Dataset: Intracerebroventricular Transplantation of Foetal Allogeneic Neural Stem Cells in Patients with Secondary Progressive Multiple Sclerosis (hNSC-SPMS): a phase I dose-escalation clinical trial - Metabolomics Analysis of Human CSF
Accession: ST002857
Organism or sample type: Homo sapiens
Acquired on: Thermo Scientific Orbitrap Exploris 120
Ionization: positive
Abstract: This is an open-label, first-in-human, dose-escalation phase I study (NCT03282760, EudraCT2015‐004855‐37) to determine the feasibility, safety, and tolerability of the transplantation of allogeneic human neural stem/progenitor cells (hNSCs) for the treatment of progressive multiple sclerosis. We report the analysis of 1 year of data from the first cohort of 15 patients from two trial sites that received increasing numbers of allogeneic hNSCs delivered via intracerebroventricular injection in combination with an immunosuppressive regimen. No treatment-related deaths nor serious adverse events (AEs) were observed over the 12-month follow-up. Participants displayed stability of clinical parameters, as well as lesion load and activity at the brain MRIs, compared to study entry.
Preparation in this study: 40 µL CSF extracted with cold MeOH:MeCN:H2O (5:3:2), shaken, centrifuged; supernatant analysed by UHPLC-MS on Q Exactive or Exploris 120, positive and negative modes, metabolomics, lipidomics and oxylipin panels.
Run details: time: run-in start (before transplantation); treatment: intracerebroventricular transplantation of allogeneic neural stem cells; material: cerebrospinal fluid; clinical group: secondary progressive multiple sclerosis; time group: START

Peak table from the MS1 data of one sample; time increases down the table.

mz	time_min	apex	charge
818.5675	3.07	1.6e5	-
753.0546	3.07	1.1e5	-
754.0605	3.07	1.1e5	-
779.2124	3.07	8.7e4	1
799.5765	3.07	4.8e4	-
769.5606	3.07	1.4e5	-
124.0871	3.08	5.2e5	-
113.0711	3.08	4.8e5	-
614.1431	3.08	3.2e5	1
619.0986	3.08	2.5e5	-
781.0536	3.08	2.2e5	-
87.0917	3.08	1.7e5	-
165.1135	3.08	4.6e4	-
620.0987	3.09	1.7e5	1
820.0767	3.09	1.2e5	-
690.1411	3.09	6.2e4	-
917.5314	3.09	5.8e4	-
800.0798	3.09	5.5e4	-
833.0843	3.09	5.4e4	-
806.0611	3.09	1.7e5	-
771.0701	3.09	1.3e5	-
819.0691	3.09	1.2e5	-
369.1220	3.09	1.1e5	-
785.0846	3.09	7.0e4	-
695.0969	3.09	6.3e4	-
940.5265	3.09	5.4e4	-
199.1805	3.09	4.7e4	-
794.5672	3.10	4.1e5	2
387.1326	3.10	2.7e5	-
457.3502	3.10	1.4e5	-
769.0536	3.10	4.6e4	-
226.1802	3.11	1.8e5	-
498.1666	3.11	1.3e5	-
503.1222	3.11	1.1e5	-
228.1958	3.11	9.7e4	-
597.1167	3.11	9.4e4	-
224.0634	3.11	6.0e4	-
754.5631	3.11	5.3e4	-
840.1581	3.11	2.6e5	1
845.1134	3.11	2.3e5	1
809.0844	3.11	1.5e5	-
413.3239	3.11	1.3e5	-
237.0801	3.11	1.1e5	-
408.3086	3.11	8.2e4	-
449.1134	3.11	7.3e4	-
767.0683	3.11	7.0e4	-
376.3187	3.11	6.0e4	-
429.0888	3.11	3.1e5	1
356.2936	3.11	5.6e4	-
408.3683	3.11	5.1e4	-
455.3345	3.12	4.9e5	1
447.0997	3.12	3.3e5	1
130.1592	3.12	1.5e5	-
135.0029	3.12	1.4e5	-
150.1277	3.12	7.5e4	-
105.9537	3.12	6.7e5	-
89.5068	3.12	2.1e5	-
158.0964	3.12	9.4e4	-
100.0759	3.12	8.0e4	-
469.0812	3.12	5.7e4	-
145.9792	3.13	4.3e5	-
124.0871	3.13	2.6e5	-
805.0532	3.13	1.3e5	-
557.1527	3.13	6.6e4	-
552.1971	3.14	3.9e5	1
854.2101	3.14	9.1e4	-
859.1651	3.14	7.1e4	1
808.0767	3.14	2.1e5	-
781.1882	3.14	1.7e5	1
869.2227	3.14	1.5e5	-
182.9851	3.14	1.5e5	-
870.2235	3.14	1.4e5	-
329.1596	3.14	1.2e5	-
872.2213	3.14	6.6e4	1
710.1493	3.14	5.3e4	-
105.0425	3.14	5.2e4	-
711.1465	3.14	4.8e4	-
864.2671	3.15	3.0e5	-
776.2328	3.15	1.9e5	1
867.2654	3.15	1.1e5	-
83.0604	3.15	9.5e4	-
794.2074	3.15	6.7e4	-
818.0613	3.15	5.6e4	-
800.1631	3.15	5.1e4	-
521.2037	3.16	2.5e5	1
865.2679	3.16	2.3e5	1
408.3085	3.16	5.8e4	-
619.0986	3.17	3.0e5	1
247.1666	3.17	2.4e5	-
228.1958	3.17	1.1e5	-
871.2215	3.17	9.3e4	-
226.1802	3.17	7.4e4	-
244.1908	3.17	6.6e4	-
868.2649	3.17	5.1e4	-
105.9537	3.17	6.3e5	-
158.9640	3.17	4.2e5	-
614.1430	3.17	4.0e5	1
850.2516	3.17	2.5e5	1
597.1167	3.17	1.5e5	1
784.0775	3.17	1.4e5	-
270.9778	3.17	8.4e4	-
216.9227	3.17	7.5e4	-
110.5219	3.17	7.0e4	-
765.0545	3.17	5.8e4	-
110.0202	3.18	7.2e5	-
855.2073	3.18	2.2e5	1
294.9390	3.18	1.4e5	-
184.9855	3.18	7.5e4	-
840.5595	3.18	4.7e4	-
799.0720	3.18	4.7e4	-
571.1680	3.18	7.5e4	-
913.1982	3.19	1.1e5	1
819.5738	3.20	1.6e5	-
852.2504	3.20	1.6e5	1
764.1602	3.20	5.8e4	1
597.1167	3.21	7.9e4	-
109.0226	3.21	5.8e4	-
840.1572	3.22	5.3e4	-
841.1578	3.22	4.7e4	-
858.2060	3.23	7.6e4	-
854.2098	3.23	5.4e4	-
596.1692	3.23	4.7e4	-
83.0605	3.23	2.8e5	-
87.0918	3.23	1.2e5	-
521.2037	3.23	9.4e4	-
579.1059	3.23	8.6e4	1
299.0618	3.23	8.3e4	-
917.5320	3.23	5.7e4	-
799.1625	3.24	7.4e4	1
858.5985	3.24	5.7e4	-
267.2684	3.24	5.5e4	-
859.1643	3.24	5.5e4	1
140.0683	3.24	1.7e5	-
248.1476	3.24	1.3e5	2
672.2394	3.24	6.8e4	-
931.2054	3.24	5.9e4	1
917.1530	3.24	5.7e4	1
630.1746	3.25	6.2e5	1
635.1301	3.25	3.0e5	1
657.1132	3.25	7.1e4	-
639.1014	3.25	6.2e4	-
695.0968	3.25	5.1e5	1
783.1673	3.25	1.4e5	-
703.1174	3.25	1.3e5	1
784.1673	3.25	1.2e5	1
664.2861	3.26	4.5e5	1
763.0841	3.26	1.1e5	1
655.1042	3.26	7.8e4	1
778.2122	3.26	7.7e4	-
779.2126	3.26	6.7e4	-
669.2416	3.26	4.4e5	1
915.1963	3.26	7.2e4	-
113.0711	3.27	4.8e5	-
124.0871	3.27	3.8e5	-
667.1769	3.27	3.2e5	1
83.0605	3.27	2.8e5	-
912.1978	3.27	1.4e5	1
709.1676	3.27	1.3e5	1
101.0712	3.27	6.6e4	-
299.2580	3.27	5.8e4	-
112.0181	3.27	5.2e4	-
223.0634	3.27	3.7e5	-
775.1563	3.27	1.1e5	1
651.1450	3.27	5.3e4	-
729.1519	3.27	4.9e4	-
685.1869	3.27	4.7e4	-
595.1378	3.28	3.6e5	-
114.0735	3.28	2.8e5	-
789.6198	3.28	7.4e4	-
853.2295	3.28	6.8e4	-
841.1589	3.28	5.3e4	-
103.9555	3.29	6.3e5	-
308.0257	3.29	6.5e5	-
615.1435	3.29	5.3e5	1
617.1197	3.29	5.2e5	1
322.0777	3.29	3.3e5	-
358.0661	3.29	2.4e5	-
430.0888	3.29	1.9e5	-
615.1637	3.30	3.6e5	-
373.0809	3.30	2.8e5	-
665.0883	3.30	2.4e5	-
249.0585	3.30	2.3e5	-
769.1255	3.30	2.2e5	-
73.0465	3.30	2.1e5	-
264.0902	3.30	3.9e5	-
359.0285	3.30	3.4e5	-
149.0449	3.30	3.1e5	-
298.0820	3.30	2.3e5	-
190.0714	3.30	2.2e5	-
596.1377	3.30	1.8e5	-
167.0554	3.31	5.0e5	-
242.0738	3.31	3.5e5	-
618.1278	3.31	3.1e5	1
431.0849	3.31	1.1e5	-
299.0618	3.31	5.9e5	-
654.2102	3.31	4.5e5	1
207.0322	3.31	2.9e5	-
225.0429	3.31	2.1e5	-
375.0951	3.31	2.0e5	-
643.2111	3.31	1.4e5	-
522.5976	3.32	7.0e5	-
429.0888	3.32	6.1e5	-
382.0447	3.32	2.5e5	-
281.0468	3.32	1.8e5	-
281.0520	3.32	3.6e5	-
69.0446	3.32	2.2e5	-
329.1598	3.32	1.5e5	-
141.1022	3.32	1.4e5	-
447.0996	3.33	2.0e5	-
667.1763	3.33	1.1e5	-
114.0735	3.33	2.4e5	-
704.2118	3.33	1.8e5	-
876.5705	3.33	1.1e5	-
554.1762	3.33	7.7e5	1
520.1397	3.33	1.4e5	-
465.1274	3.33	7.8e4	-
124.0870	3.34	7.1e5	-
113.0711	3.34	6.2e5	-
343.2857	3.34	1.5e5	-
912.1967	3.34	1.2e5	-
480.1573	3.34	1.1e5	-
82.0481	3.34	7.1e4	-
561.1280	3.34	3.7e5	1
691.1380	3.34	1.1e5	-
147.9774	3.34	1.0e5	-
719.2058	3.34	7.8e4	-
821.5885	3.34	5.6e4	-
780.1912	3.35	7.6e5	1
686.1825	3.35	3.1e5	1
745.1545	3.35	1.6e5	1
693.1172	3.35	1.5e5	1
755.5396	3.35	9.9e4	-
313.2738	3.35	9.1e4	-
856.5834	3.35	8.1e4	-
688.1625	3.35	5.8e4	-
748.1522	3.35	5.8e4	-
788.5575	3.35	9.0e4	-
764.5578	3.35	5.9e4	-
917.1529	3.35	5.4e4	-
918.1532	3.35	5.3e4	-
248.6493	3.36	5.6e4	-
565.4292	3.36	5.2e4	-
381.2976	3.37	6.7e5	1
386.2750	3.37	1.6e5	2
739.6071	3.37	9.5e4	-
449.2850	3.37	5.1e4	-
341.3051	3.37	5.7e5	1
778.5367	3.37	6.7e4	-
140.0683	3.38	2.1e5	-
248.1476	3.38	1.6e5	-
267.2683	3.38	5.6e4	-
124.0871	3.38	4.1e5	-
765.5584	3.38	4.9e4	-
845.1131	3.39	1.3e5	1
768.1367	3.39	1.1e5	1
747.1518	3.39	7.1e4	-
357.0670	3.39	6.8e4	-
807.2443	3.39	5.6e4	-
103.9556	3.39	6.9e5	-
817.1938	3.39	4.9e5	1
614.1432	3.39	2.5e5	1
619.0986	3.39	2.1e5	1
486.1126	3.39	1.8e5	-
840.1577	3.39	1.1e5	1
880.2637	3.39	9.8e4	1
806.2438	3.39	6.7e4	-
792.5893	3.39	6.6e4	-
718.2091	3.39	4.7e4	-
632.1719	3.39	4.6e4	-
343.7875	3.40	1.1e5	-
579.1059	3.40	4.8e4	-
785.6535	3.40	4.6e4	-
105.9537	3.40	4.1e5	-
626.2158	3.40	2.1e5	1
110.5218	3.40	5.0e4	-
595.1374	3.41	8.6e4	-
299.2582	3.41	4.6e4	-
124.0870	3.41	4.9e5	-
113.0711	3.41	3.5e5	-
782.0618	3.41	1.7e5	-
770.0624	3.41	6.7e4	-
702.2140	3.42	6.9e5	1
707.1695	3.42	5.7e5	1
784.0779	3.42	7.3e4	-
771.5733	3.42	5.1e4	-
521.1185	3.42	7.4e4	-
796.5828	3.42	1.1e5	2
554.1399	3.42	7.5e4	-
559.0952	3.42	6.0e4	-
503.1080	3.42	5.1e4	-
818.6041	3.42	4.7e4	-
878.2469	3.43	5.0e4	1
819.5736	3.43	9.7e4	-
105.9537	3.44	3.7e5	-
113.0711	3.44	7.4e5	-
124.0871	3.44	6.7e5	-
87.0918	3.44	1.1e5	-
166.0975	3.44	4.8e4	-
745.5944	3.44	4.8e4	-
756.5545	3.45	9.9e4	-
835.1237	3.45	9.7e4	1
896.5432	3.45	5.0e4	-
727.1437	3.46	1.0e5	1
693.1175	3.46	1.0e5	1
859.1295	3.46	5.1e4	1
690.1597	3.46	4.6e4	-
918.1539	3.46	3.6e5	1
878.1608	3.46	8.5e4	1
854.1742	3.46	7.0e4	-
855.1745	3.46	6.4e4	1
124.0871	3.47	5.8e5	-
113.0711	3.47	5.6e5	-
917.1533	3.47	3.7e5	-
688.1620	3.47	1.1e5	1
87.0918	3.47	9.7e4	-
877.1602	3.47	7.8e4	-
754.0607	3.47	4.8e4	2
760.2016	3.47	9.8e4	-
788.1640	3.47	5.9e4	-
103.9555	3.48	7.3e5	-
105.9537	3.48	3.7e5	-
776.2329	3.50	4.5e5	1
781.1883	3.50	3.1e5	1
343.2858	3.50	2.4e5	-
761.2021	3.50	6.7e4	-
741.1960	3.50	4.8e4	-
294.9390	3.50	1.6e5	-
743.2605	3.50	1.6e5	-
783.0694	3.50	1.2e5	-
216.9227	3.50	6.2e4	-
668.6195	3.50	5.0e4	-
124.0870	3.51	4.1e5	-
113.0711	3.51	3.4e5	-
101.0711	3.51	7.5e4	-
110.5218	3.51	7.1e4	-
103.9555	3.51	7.1e5	-
671.1358	3.51	5.6e4	1
738.3052	3.53	1.9e5	1
524.1293	3.53	1.2e5	1
529.0848	3.53	1.1e5	1
723.1635	3.53	5.2e4	1
507.1027	3.53	4.6e4	-
744.2616	3.53	1.2e5	1
718.2083	3.53	1.0e5	-
950.2863	3.53	8.8e4	1
813.6851	3.53	4.6e4	-
933.2231	3.54	6.9e5	1
929.2667	3.54	3.3e5	1
889.2332	3.54	2.6e5	1
764.1786	3.54	2.1e5	1
430.9138	3.54	2.1e5	-
693.1718	3.54	9.0e4	-
110.5218	3.54	7.6e4	-
431.0682	3.54	6.1e4	-
593.1580	3.54	3.5e5	1
767.1362	3.54	2.1e5	1
135.0030	3.54	1.3e5	-
429.0889	3.54	1.1e5	-
171.1492	3.54	7.7e4	-
728.1441	3.54	7.6e4	-
952.3040	3.54	6.9e4	-
299.2582	3.54	6.1e4	-
165.1135	3.54	6.0e4	-
359.0286	3.54	5.4e4	-
100.1123	3.54	5.2e4	-
83.0605	3.55	5.7e5	-
87.0918	3.55	2.4e5	-
128.1184	3.55	2.3e5	-
667.1770	3.55	1.5e5	1
112.0871	3.55	1.1e5	-
111.0919	3.55	1.1e5	-
101.0711	3.55	9.3e4	-
153.1134	3.55	7.9e4	-
99.0919	3.55	6.9e4	-
138.1027	3.55	6.5e4	-
101.0348	3.55	5.3e4	-
84.0808	3.55	5.2e4	-
284.2947	3.55	5.1e4	-
780.1914	3.55	6.7e5	1
689.2166	3.55	1.1e5	1
953.3047	3.55	7.3e4	-
727.1438	3.55	6.0e4	-
158.1652	3.55	5.5e4	-
808.2228	3.55	5.1e4	-
940.5270	3.55	4.7e4	-
745.1547	3.55	4.6e4	1
686.2191	3.56	5.3e5	1
720.2263	3.56	1.3e5	1
771.0697	3.56	8.2e4	-
107.0606	3.56	8.0e4	-
352.2910	3.56	7.9e4	-
746.6058	3.56	5.3e4	-
82.0526	3.56	4.6e4	-
270.9777	3.56	6.9e4	-
125.0711	3.56	6.4e4	-
85.0761	3.57	7.2e5	-
126.1027	3.57	1.6e5	-
88.0758	3.57	5.4e4	-
124.0871	3.57	6.8e5	-
691.1745	3.57	2.3e5	1
